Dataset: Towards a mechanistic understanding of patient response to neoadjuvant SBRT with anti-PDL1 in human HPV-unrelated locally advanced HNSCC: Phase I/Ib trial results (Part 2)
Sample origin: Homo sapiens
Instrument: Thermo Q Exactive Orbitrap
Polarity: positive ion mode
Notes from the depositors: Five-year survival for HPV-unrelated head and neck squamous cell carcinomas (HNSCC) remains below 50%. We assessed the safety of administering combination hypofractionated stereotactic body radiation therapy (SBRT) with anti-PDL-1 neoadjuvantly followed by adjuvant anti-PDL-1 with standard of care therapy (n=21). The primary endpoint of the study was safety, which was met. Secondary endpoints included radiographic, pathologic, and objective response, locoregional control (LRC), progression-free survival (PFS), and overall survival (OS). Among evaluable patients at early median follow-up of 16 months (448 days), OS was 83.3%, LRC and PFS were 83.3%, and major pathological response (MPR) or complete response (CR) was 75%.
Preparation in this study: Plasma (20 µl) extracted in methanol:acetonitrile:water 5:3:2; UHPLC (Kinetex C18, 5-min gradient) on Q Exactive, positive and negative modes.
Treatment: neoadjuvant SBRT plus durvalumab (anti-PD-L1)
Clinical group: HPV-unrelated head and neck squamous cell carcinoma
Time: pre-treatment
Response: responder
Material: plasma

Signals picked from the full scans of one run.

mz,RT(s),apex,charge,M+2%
95.060,113,1.5e5,-,-
125.000,113,9.7e4,-,-
136.062,113,8.9e4,-,-
108.067,113,8.6e4,-,-
133.033,113,8.2e4,-,-
177.952,113,8.1e4,-,-
114.516,113,7.9e4,-,-
195.101,113,7.1e4,-,-
599.262,113,6.4e4,-,-
239.127,113,6.3e4,-,-
750.452,113,6.3e4,-,-
588.235,113,5.4e4,-,-
165.983,113,5.1e4,-,-
195.020,113,4.8e4,-,-
185.007,113,4.5e4,-,-
128.951,113,4.4e4,-,-
317.659,114,4.0e5,2,-
81.045,114,3.2e5,-,-
184.073,114,3.2e5,-,-
207.017,114,3.0e5,-,-
259.094,114,2.8e5,-,-
226.012,114,2.8e5,-,-
524.799,114,2.6e5,2,-
107.070,114,2.5e5,-,-
336.237,114,2.2e5,-,-
208.015,114,2.1e5,-,-
105.042,114,1.9e5,-,-
336.052,114,1.8e5,-,-
217.979,114,1.8e5,-,-
562.249,114,1.8e5,-,-
332.057,114,1.6e5,-,-
318.657,114,1.6e5,2,-
524.298,114,1.5e5,-,-
185.114,114,1.4e5,-,-
115.086,114,1.2e5,-,-
133.530,114,1.2e5,-,-
102.066,114,1.1e5,-,-
732.608,114,1.1e5,-,-
306.152,114,9.7e4,-,-
145.101,114,9.5e4,-,-
478.327,114,9.1e4,-,-
401.263,114,8.8e4,-,-
224.011,114,8.8e4,-,-
589.233,114,8.6e4,-,-
219.976,114,8.4e4,-,-
180.159,114,8.3e4,-,-
181.122,114,8.0e4,-,-
104.107,114,7.7e4,-,-
235.133,114,7.1e4,-,-
89.008,114,6.9e4,-,-
400.763,114,6.3e4,-,-
118.028,114,6.1e4,-,-
122.096,114,6.0e4,-,-
104.105,114,5.8e4,-,-
136.112,114,5.3e4,-,-
479.331,114,4.9e4,-,-
598.265,114,4.8e4,-,-
127.075,114,4.7e4,-,-
207.138,114,4.7e4,-,-
308.206,114,4.4e5,-,-
301.284,114,3.9e5,-,-
291.180,114,3.4e5,-,-
264.268,114,2.8e5,-,-
701.558,114,2.8e5,-,-
163.075,114,2.1e5,-,-
222.149,114,2.0e5,-,-
139.112,114,2.0e5,-,-
785.652,114,1.4e5,-,-
121.966,114,1.4e5,-,-
756.553,114,1.3e5,1,-
675.543,114,1.2e5,1,-
482.323,114,1.2e5,-,-
318.300,114,1.2e5,-,-
157.122,114,1.1e5,-,-
734.568,114,1.0e5,-,-
211.169,114,8.7e4,-,-
757.621,114,6.9e4,-,-
129.958,114,6.4e4,-,-
277.087,114,5.1e4,-,-
302.214,114,3.1e5,-,-
362.103,114,2.8e5,-,-
290.269,114,2.5e5,-,-
363.100,114,1.4e5,-,-
363.216,114,1.6e5,-,-
225.159,114,7.7e4,-,-
856.517,115,3.7e5,1,-
111.044,115,3.3e5,-,-
399.141,115,3.2e5,-,-
778.282,115,2.7e5,-,-
183.078,115,2.2e5,-,-
777.283,115,2.2e5,-,-
325.164,115,2.1e5,-,-
415.104,115,2.0e5,-,-
69.070,115,2.0e5,-,-
765.327,115,1.6e5,-,-
367.193,115,1.6e5,-,-
410.102,115,1.5e5,-,-
422.099,115,1.2e5,-,-
412.290,115,1.1e5,-,-
456.316,115,9.3e4,-,-
458.131,115,8.0e4,-,-
213.147,115,5.0e4,-,-
142.123,115,2.2e5,-,-
86.096,115,1.2e5,-,-
200.164,115,6.6e4,-,-
356.279,115,1.8e5,-,-
129.127,115,1.7e5,-,-
244.190,116,4.0e5,-,-
158.998,116,3.6e5,-,-
512.334,116,3.6e5,1,-
368.279,116,2.5e5,-,-
544.337,116,2.5e5,1,-
90.507,116,2.0e5,-,-
811.667,116,1.8e5,1,-
255.206,116,1.8e5,-,-
759.635,116,1.7e5,1,-
131.962,116,1.6e5,-,-
813.682,116,1.6e5,1,-
762.591,116,1.5e5,-,-
243.159,116,1.5e5,-,-
223.133,116,1.5e5,-,-
702.562,116,1.4e5,-,-
261.169,116,1.3e5,-,-
732.553,116,1.1e5,-,-
730.593,116,1.0e5,-,-
113.517,116,9.2e4,-,-
904.515,116,9.2e4,-,-
251.127,116,7.5e4,-,-
834.599,116,5.8e4,-,-
83.081,116,5.0e4,-,-
768.553,116,4.8e4,-,-
157.994,116,4.7e4,-,-
589.234,116,4.6e4,-,-
338.341,116,4.5e4,-,-
812.614,116,1.8e5,1,-
160.996,116,1.4e5,-,-
214.253,116,7.6e4,-,-
98.079,116,7.6e4,-,-
123.964,116,5.7e4,-,-
420.247,116,5.7e4,-,-
536.269,116,3.8e5,1,-
541.224,116,2.0e5,-,-
290.139,116,1.2e5,-,-
519.243,116,1.1e5,-,-
780.551,116,8.8e4,-,-
310.154,116,8.1e4,-,-
198.149,116,6.8e4,-,-
358.295,117,5.9e4,-,-
330.245,117,5.6e4,-,-
375.201,117,4.7e4,-,-
370.295,117,3.7e5,1,-
177.091,117,7.2e4,-,-
772.583,117,4.6e4,-,-
837.620,117,2.3e4,-,-
269.258,117,3.4e5,1,-
475.146,117,1.0e5,-,-
514.358,117,9.3e4,-,-
914.559,117,6.2e4,-,-
238.576,117,5.0e4,-,-
936.540,117,4.8e4,-,-
186.009,117,3.8e4,-,-
558.260,117,2.2e4,-,-
810.599,118,3.2e5,1,-
76.039,118,1.6e5,-,-
731.605,118,1.5e5,-,-
729.589,118,1.5e5,-,-
302.305,118,1.3e5,-,-
476.144,118,1.2e5,-,-
426.305,118,1.1e5,-,-
470.331,118,1.1e5,-,-
258.590,118,9.8e4,-,-
457.182,118,6.7e4,-,-
227.200,118,5.7e4,-,-
352.291,118,5.2e4,-,-
311.221,118,4.3e4,-,-
188.100,118,3.8e4,-,-
144.943,118,3.6e4,-,-
735.572,118,3.3e4,-,-
345.190,118,3.3e4,-,-
742.574,118,3.3e4,-,-
796.619,118,2.3e4,-,-
241.107,118,2.7e5,-,-
297.167,118,1.5e5,-,-
85.067,118,9.6e4,-,-
419.748,118,5.6e4,-,-
85.061,118,4.9e4,-,-
292.211,118,4.9e4,-,-
449.308,118,4.9e4,-,-
540.365,118,4.0e4,-,-
195.138,118,3.9e4,-,-
183.138,118,3.7e4,-,-
290.639,118,3.6e4,-,-
83.078,118,3.5e4,-,-
706.586,118,3.2e4,-,-
770.603,118,3.0e4,-,-
297.242,118,2.7e4,-,-
343.295,118,3.4e5,-,-
186.131,118,1.8e5,-,-
214.180,118,1.2e5,-,-
594.311,118,1.0e5,-,-
